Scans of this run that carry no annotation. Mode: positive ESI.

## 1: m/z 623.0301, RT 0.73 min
212.917 : 302
243.944 : 410
245.940 : 953
246.918 : 457
247.931 : 666
254.921 : 236
265.944 : 262
267.940 : 189
269.938 : 185
289.942 : 187
331.960 : 202
393.971 : 291
413.979 : 266
455.985 : 302
475.999 : 315
540.007 : 328
558.024 : 202
623.034 : 1000

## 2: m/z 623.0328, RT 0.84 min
241.950 : 238
243.937 : 395
244.925 : 269
245.936 : 636
246.920 : 493
247.935 : 226
265.948 : 214
269.941 : 210
289.943 : 287
331.953 : 314
349.961 : 291
351.959 : 261
393.970 : 328
413.975 : 418
455.986 : 295
475.997 : 432
540.006 : 619
623.034 : 1000

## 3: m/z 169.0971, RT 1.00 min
93.019 : 125
97.031 : 63
100.076 : 146
107.960 : 75
108.044 : 109
113.102 : 146
119.953 : 109
124.102 : 75
127.078 : 71
139.124 : 67
139.985 : 88
141.098 : 105
143.081 : 121
145.003 : 105
149.944 : 100
151.098 : 113
155.978 : 121
169.099 : 1000

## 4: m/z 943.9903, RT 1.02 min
246.921 : 55
290.928 : 119
345.030 : 74
410.232 : 69
441.912 : 55
456.980 : 103
484.023 : 74
490.369 : 63
498.258 : 82
507.497 : 58
565.971 : 58
649.868 : 69
682.954 : 69
748.323 : 69
763.484 : 84
772.052 : 58
928.707 : 61
943.988 : 1000

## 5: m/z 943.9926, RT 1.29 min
80.951 : 119
183.160 : 102
192.880 : 119
194.864 : 98
233.127 : 106
304.773 : 119
438.397 : 115
454.453 : 111
466.724 : 111
601.364 : 111
625.866 : 102
652.912 : 102
687.768 : 123
706.753 : 140
740.667 : 115
759.314 : 123
836.405 : 106
943.987 : 1000

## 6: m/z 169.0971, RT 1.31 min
84.963 : 143
86.075 : 156
88.953 : 104
98.084 : 91
99.059 : 247
109.066 : 113
122.007 : 125
125.086 : 95
130.016 : 134
136.073 : 108
138.995 : 87
140.125 : 338
141.103 : 91
145.044 : 113
148.017 : 95
153.090 : 143
162.007 : 74
169.097 : 1000

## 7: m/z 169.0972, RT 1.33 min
107.960 : 56
109.064 : 71
113.104 : 42
136.047 : 51
141.101 : 98
142.105 : 76
144.996 : 59
148.013 : 88
154.059 : 47
154.950 : 66
164.005 : 115
166.057 : 54
169.095 : 1000

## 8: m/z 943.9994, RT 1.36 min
203.064 : 70
219.115 : 139
241.023 : 110
245.932 : 93
280.788 : 67
286.026 : 81
291.873 : 64
411.994 : 87
422.362 : 78
492.957 : 99
547.275 : 84
571.842 : 84
574.475 : 107
702.569 : 72
708.768 : 93
728.732 : 67
826.732 : 70
943.991 : 1000

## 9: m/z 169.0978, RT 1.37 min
81.054 : 119
85.961 : 72
109.065 : 65
116.974 : 123
136.054 : 54
141.104 : 90
145.060 : 87
152.944 : 94
169.097 : 1000

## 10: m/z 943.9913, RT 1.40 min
219.107 : 103
252.137 : 126
281.896 : 96
414.773 : 107
467.333 : 100
494.388 : 111
506.833 : 138
531.395 : 111
532.015 : 123
543.349 : 107
580.913 : 96
621.958 : 123
645.001 : 100
657.225 : 115
677.969 : 100
682.786 : 100
739.364 : 96
943.995 : 1000

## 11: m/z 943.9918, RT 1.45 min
251.003 : 100
252.956 : 135
348.981 : 120
435.032 : 110
450.929 : 105
489.193 : 145
508.847 : 125
521.265 : 95
532.766 : 100
544.861 : 130
588.040 : 130
606.723 : 110
619.378 : 115
648.647 : 105
657.085 : 110
677.871 : 110
786.639 : 120
943.993 : 1000

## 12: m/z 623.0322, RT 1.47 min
182.975 : 222
243.938 : 503
245.939 : 1000
246.921 : 447
247.933 : 428
269.933 : 227
285.949 : 236
287.947 : 262
289.943 : 272
309.958 : 229
331.951 : 303
351.961 : 310
393.973 : 274
413.979 : 364
475.998 : 553
540.009 : 489
558.013 : 319
623.037 : 1000

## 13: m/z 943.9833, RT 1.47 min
195.047 : 114
267.045 : 92
321.077 : 80
342.984 : 74
389.069 : 77
398.739 : 129
404.064 : 89
476.953 : 74
547.817 : 77
556.741 : 83
591.937 : 98
633.855 : 92
640.213 : 71
648.944 : 77
653.998 : 77
726.796 : 92
867.922 : 77
943.993 : 1000

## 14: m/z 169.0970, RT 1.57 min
89.056 : 75
98.061 : 133
113.108 : 101
116.020 : 81
116.035 : 123
128.074 : 91
128.111 : 84
130.009 : 110
141.108 : 149
144.048 : 101
145.057 : 133
146.956 : 62
148.039 : 91
150.062 : 104
153.102 : 120
153.138 : 91
166.069 : 97
169.097 : 1000

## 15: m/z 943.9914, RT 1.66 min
86.096 : 700
205.098 : 775
233.127 : 525
251.077 : 700
283.069 : 575
358.940 : 1000
360.801 : 475
406.904 : 475
419.880 : 600
451.957 : 550
497.727 : 600
555.366 : 725
571.051 : 750
589.811 : 950
659.579 : 600
728.242 : 625
735.832 : 525
787.451 : 600

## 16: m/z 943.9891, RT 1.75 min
251.115 : 63
302.896 : 96
317.004 : 61
382.845 : 63
398.053 : 74
430.829 : 121
460.427 : 61
483.921 : 66
500.918 : 72
533.881 : 85
610.872 : 72
625.657 : 63
647.836 : 66
695.101 : 61
707.903 : 110
711.942 : 102
856.580 : 66
943.984 : 1000

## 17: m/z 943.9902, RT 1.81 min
182.080 : 82
246.917 : 86
372.805 : 139
417.450 : 148
426.330 : 123
527.930 : 131
676.620 : 90
677.870 : 102
680.917 : 119
681.323 : 94
690.717 : 107
697.406 : 94
704.478 : 86
711.011 : 143
724.650 : 119
773.607 : 94
863.755 : 111
943.987 : 1000

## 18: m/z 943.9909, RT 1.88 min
216.103 : 55
219.116 : 45
232.857 : 66
233.122 : 90
360.927 : 55
394.985 : 64
484.940 : 62
494.841 : 60
543.332 : 78
551.357 : 66
594.978 : 47
627.038 : 49
671.923 : 88
693.829 : 57
715.314 : 60
744.339 : 45
857.263 : 47
943.997 : 1000

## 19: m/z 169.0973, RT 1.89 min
84.956 : 108
95.056 : 97
100.053 : 82
104.037 : 112
107.088 : 67
124.045 : 145
125.985 : 115
139.085 : 78
140.132 : 82
141.099 : 63
141.973 : 67
144.963 : 67
147.969 : 74
148.007 : 100
169.096 : 1000

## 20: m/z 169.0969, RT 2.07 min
84.956 : 52
85.964 : 64
88.952 : 85
89.058 : 79
98.094 : 170
109.027 : 67
109.075 : 70
124.111 : 82
125.091 : 97
126.090 : 106
136.017 : 48
140.951 : 88
141.105 : 55
143.007 : 79
148.010 : 55
169.096 : 1000

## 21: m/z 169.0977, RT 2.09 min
78.999 : 61
84.959 : 93
86.056 : 38
88.951 : 54
98.059 : 67
118.921 : 54
124.077 : 77
126.962 : 67
137.084 : 54
139.125 : 80
141.103 : 67
149.960 : 80
151.087 : 64
169.098 : 1000

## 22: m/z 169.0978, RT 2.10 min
86.952 : 84
101.983 : 50
105.031 : 67
108.006 : 94
113.963 : 151
116.930 : 77
118.943 : 60
138.083 : 84
141.101 : 87
147.957 : 57
147.983 : 67
148.021 : 137
149.048 : 124
151.940 : 67
152.084 : 127
154.065 : 84
160.085 : 151
169.099 : 1000

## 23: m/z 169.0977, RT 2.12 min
74.977 : 86
84.962 : 71
86.960 : 104
97.004 : 68
98.063 : 95
99.043 : 161
100.075 : 57
106.888 : 51
108.032 : 68
109.074 : 68
122.097 : 62
125.983 : 54
127.093 : 65
129.060 : 77
130.004 : 57
144.053 : 131
167.055 : 77
169.096 : 1000

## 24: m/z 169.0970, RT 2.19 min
97.992 : 82
106.031 : 146
113.071 : 160
114.963 : 87
129.031 : 142
141.105 : 228
141.978 : 96
144.963 : 82
145.010 : 160
145.057 : 110
145.991 : 73
153.093 : 155
167.138 : 137
169.097 : 1000

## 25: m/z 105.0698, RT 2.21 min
79.054 : 236
105.070 : 1000

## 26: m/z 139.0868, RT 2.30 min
88.954 : 87
93.069 : 95
98.008 : 84
107.020 : 50
109.076 : 73
111.090 : 59
115.092 : 50
116.959 : 61
116.987 : 89
121.078 : 397
122.023 : 89
122.075 : 50
134.943 : 56
139.088 : 1000

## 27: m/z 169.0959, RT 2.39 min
74.922 : 104
85.961 : 108
98.060 : 119
104.965 : 104
113.104 : 92
123.057 : 81
126.056 : 73
129.931 : 77
130.002 : 81
137.053 : 188
140.111 : 85
140.125 : 142
146.998 : 92
149.032 : 142
151.127 : 92
152.077 : 100
167.070 : 100
169.098 : 1000

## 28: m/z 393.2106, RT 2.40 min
138.977 : 68
139.979 : 74
156.078 : 37
164.984 : 51
202.889 : 35
211.144 : 48
220.062 : 45
227.179 : 37
244.128 : 35
295.072 : 45
316.146 : 46
324.967 : 52
329.078 : 134
340.147 : 40
341.039 : 62
351.101 : 46
391.700 : 37
393.212 : 1000

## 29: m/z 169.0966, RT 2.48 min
82.065 : 90
84.958 : 56
97.028 : 107
98.093 : 73
104.975 : 60
113.113 : 159
123.076 : 47
125.993 : 112
140.120 : 176
145.062 : 365
148.016 : 56
150.997 : 82
166.073 : 82
169.096 : 1000

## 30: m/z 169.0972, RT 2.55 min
84.962 : 84
96.999 : 73
105.069 : 88
107.061 : 77
110.053 : 111
113.107 : 103
116.005 : 88
120.023 : 73
126.095 : 84
130.007 : 100
131.944 : 69
151.081 : 54
151.098 : 80
152.090 : 61
156.056 : 130
160.052 : 126
163.012 : 65
169.099 : 1000

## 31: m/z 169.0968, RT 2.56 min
85.961 : 179
109.068 : 171
117.964 : 78
127.986 : 113
129.036 : 109
140.087 : 89
141.097 : 93
142.101 : 89
143.063 : 82
148.010 : 70
150.093 : 86
151.083 : 101
157.988 : 43
164.993 : 105
166.075 : 128
169.097 : 1000

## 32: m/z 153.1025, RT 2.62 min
80.051 : 111
91.054 : 99
92.899 : 115
106.035 : 119
107.049 : 87
110.015 : 119
110.030 : 91
110.103 : 99
123.093 : 179
124.041 : 79
126.033 : 83
131.974 : 83
133.917 : 91
135.093 : 456
142.035 : 143
150.001 : 127
151.037 : 123
153.105 : 1000

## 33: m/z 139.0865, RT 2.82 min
109.074 : 264
113.076 : 121
120.047 : 132
121.077 : 158
122.014 : 76
126.045 : 128
139.088 : 1000

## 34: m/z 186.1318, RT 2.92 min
75.024 : 126
79.021 : 239
84.956 : 158
86.062 : 135
86.098 : 126
93.035 : 135
125.103 : 144
145.093 : 234
145.125 : 140
145.935 : 167
152.068 : 122
161.072 : 185
163.117 : 1000
164.076 : 162
164.109 : 122
181.125 : 487
183.022 : 153
186.133 : 167

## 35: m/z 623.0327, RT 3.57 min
243.938 : 344
245.939 : 872
247.939 : 340
267.941 : 294
269.944 : 298
274.936 : 411
290.005 : 298
331.958 : 578
351.957 : 358
373.965 : 362
393.976 : 730
413.971 : 365
455.982 : 326
475.994 : 737
477.989 : 394
540.004 : 830
558.010 : 436
623.039 : 1000

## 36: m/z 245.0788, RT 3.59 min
86.096 : 39
116.986 : 32
119.954 : 35
144.999 : 39
145.048 : 41
147.081 : 53
162.010 : 42
181.057 : 25
189.137 : 30
198.987 : 51
199.175 : 41
205.004 : 41
214.069 : 44
226.050 : 53
234.123 : 37
235.072 : 69
243.044 : 28
245.077 : 1000

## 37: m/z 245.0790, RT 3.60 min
98.058 : 40
111.044 : 40
112.977 : 59
120.080 : 134
121.027 : 48
125.032 : 48
131.047 : 44
170.950 : 46
177.060 : 44
192.032 : 48
206.034 : 42
217.138 : 97
219.012 : 46
225.749 : 51
231.127 : 68
242.879 : 53
243.291 : 59
245.078 : 1000

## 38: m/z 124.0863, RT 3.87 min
80.048 : 76
84.960 : 87
99.943 : 98
104.058 : 69
106.060 : 91
106.075 : 178
116.945 : 76
124.088 : 1000

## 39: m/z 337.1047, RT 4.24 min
97.079 : 98
141.075 : 64
149.008 : 89
187.166 : 98
192.020 : 68
250.101 : 98
272.988 : 120
273.066 : 74
277.109 : 83
281.059 : 83
291.186 : 74
293.080 : 71
314.078 : 126
320.055 : 110
331.121 : 341
332.128 : 153
335.215 : 89
337.105 : 1000

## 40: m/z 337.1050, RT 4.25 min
130.010 : 94
130.933 : 69
140.079 : 89
149.010 : 64
160.065 : 78
207.115 : 66
209.125 : 58
221.146 : 66
265.984 : 75
266.159 : 58
270.962 : 122
271.015 : 66
293.118 : 75
299.096 : 75
315.065 : 61
331.115 : 260
334.953 : 83
337.105 : 1000

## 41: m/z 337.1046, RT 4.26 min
84.961 : 125
117.027 : 92
157.019 : 135
211.137 : 81
227.898 : 92
256.030 : 92
266.954 : 92
275.091 : 143
289.927 : 114
297.048 : 103
303.125 : 92
304.867 : 84
304.982 : 128
317.091 : 117
327.036 : 128
331.118 : 194
332.864 : 88
337.106 : 1000

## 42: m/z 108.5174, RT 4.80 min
77.997 : 106
80.048 : 81
87.004 : 603
87.079 : 84
94.955 : 119
95.011 : 206
96.010 : 1000
97.006 : 158
99.013 : 35
105.013 : 216

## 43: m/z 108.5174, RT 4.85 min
86.873 : 74
87.007 : 153
96.010 : 1000
97.032 : 185
105.013 : 134

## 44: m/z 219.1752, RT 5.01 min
85.039 : 63
94.899 : 47
131.085 : 71
135.077 : 52
152.020 : 63
153.943 : 129
163.115 : 55
201.107 : 148
202.091 : 74
203.145 : 58
213.964 : 82
219.177 : 1000

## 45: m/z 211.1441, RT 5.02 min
74.933 : 40
84.083 : 54
86.094 : 39
87.094 : 36
98.059 : 201
111.050 : 43
114.093 : 36
147.034 : 33
147.083 : 39
154.077 : 117
156.980 : 37
165.110 : 33
168.068 : 70
168.130 : 33
183.151 : 225
191.016 : 37
194.124 : 47
211.146 : 1000

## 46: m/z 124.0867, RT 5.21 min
79.012 : 66
90.941 : 52
102.972 : 92
106.074 : 75
124.089 : 1000

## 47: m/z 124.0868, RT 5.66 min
79.055 : 61
84.960 : 119
106.058 : 51
106.074 : 151
109.953 : 63
124.089 : 1000

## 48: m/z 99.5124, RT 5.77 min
87.998 : 149
88.014 : 157
91.010 : 174
96.014 : 203
97.009 : 1000
98.006 : 99

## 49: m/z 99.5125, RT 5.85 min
88.004 : 446
88.023 : 248
92.944 : 178
96.007 : 832
97.009 : 1000
97.025 : 297
98.009 : 238

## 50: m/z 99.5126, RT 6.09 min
74.930 : 96
88.006 : 385
89.002 : 125
97.011 : 1000
97.028 : 260
97.064 : 58
98.007 : 207

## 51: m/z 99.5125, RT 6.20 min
76.921 : 110
88.004 : 1000
89.000 : 152
97.010 : 807

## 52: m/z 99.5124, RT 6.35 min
83.997 : 102
87.007 : 118
88.011 : 139
92.940 : 86
96.011 : 102
97.008 : 1000
98.008 : 127

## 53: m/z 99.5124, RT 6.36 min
88.006 : 284
97.010 : 1000
98.008 : 266

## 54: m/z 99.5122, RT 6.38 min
89.004 : 119
97.011 : 1000

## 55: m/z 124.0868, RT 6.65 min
83.062 : 154
104.051 : 40
106.074 : 99
112.912 : 44
112.964 : 39
115.962 : 64
116.975 : 29
122.153 : 53
124.089 : 1000

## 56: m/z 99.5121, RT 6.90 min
88.003 : 199
92.939 : 219
97.009 : 1000
98.009 : 343

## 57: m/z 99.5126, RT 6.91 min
78.992 : 27
80.971 : 52
84.949 : 65
88.008 : 164
89.004 : 114
97.010 : 1000
98.007 : 139

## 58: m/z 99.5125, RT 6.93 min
85.520 : 121
88.004 : 299
97.009 : 1000
97.137 : 142
97.511 : 409
98.007 : 174
99.515 : 210

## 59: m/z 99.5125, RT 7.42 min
74.939 : 57
88.003 : 99
89.003 : 62
97.010 : 1000

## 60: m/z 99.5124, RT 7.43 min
74.939 : 86
84.946 : 73
89.004 : 73
97.009 : 1000
98.012 : 202

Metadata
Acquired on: maXis 4G
This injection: run type: blank
Data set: AMG Bloom Attack
